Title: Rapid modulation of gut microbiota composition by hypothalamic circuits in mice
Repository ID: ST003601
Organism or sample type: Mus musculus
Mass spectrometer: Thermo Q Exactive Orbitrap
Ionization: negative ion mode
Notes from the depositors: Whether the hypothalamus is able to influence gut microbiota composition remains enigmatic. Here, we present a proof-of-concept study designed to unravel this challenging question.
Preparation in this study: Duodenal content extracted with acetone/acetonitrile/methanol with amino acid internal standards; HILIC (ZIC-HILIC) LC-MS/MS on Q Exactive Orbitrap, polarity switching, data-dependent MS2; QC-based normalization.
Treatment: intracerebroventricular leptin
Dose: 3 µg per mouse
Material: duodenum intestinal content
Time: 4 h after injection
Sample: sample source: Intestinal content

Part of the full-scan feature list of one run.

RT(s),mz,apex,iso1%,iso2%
270,123.021,3.3e4,-,-
270,90.987,2.8e4,-,-
270,293.177,2.7e4,-,-
273,180.982,3.8e5,-,-
273,282.066,2.8e5,-,-
273,288.120,2.7e5,-,-
273,156.031,1.8e5,-,-
273,270.145,1.7e5,-,-
273,337.039,9.7e4,-,-
273,422.153,8.4e4,-,-
273,203.020,8.0e4,-,-
273,531.299,7.6e4,-,-
273,182.923,7.2e4,-,-
273,112.991,6.8e4,-,-
273,114.991,5.8e4,-,-
273,511.255,5.6e4,-,-
273,83.060,4.1e4,-,-
273,79.956,4.0e4,-,-
273,133.997,3.1e4,-,-
276,225.063,3.4e5,-,-
276,198.027,2.4e5,-,-
276,330.024,1.9e5,-,-
276,90.981,1.6e5,-,-
276,135.074,1.0e5,-,-
276,308.081,7.8e4,-,-
276,499.273,6.0e4,-,-
276,401.146,5.9e4,-,-
276,310.932,4.9e4,-,-
276,90.990,4.5e4,-,-
276,91.018,4.2e4,-,-
276,133.052,3.4e4,-,-
276,777.558,3.2e4,-,-
280,296.081,1.8e5,-,-
280,263.038,1.8e5,-,-
280,329.081,1.3e5,-,-
280,276.989,1.3e5,-,-
280,241.047,1.2e5,-,-
280,132.032,9.3e4,-,-
280,493.143,6.5e4,-,-
280,385.210,6.5e4,-,-
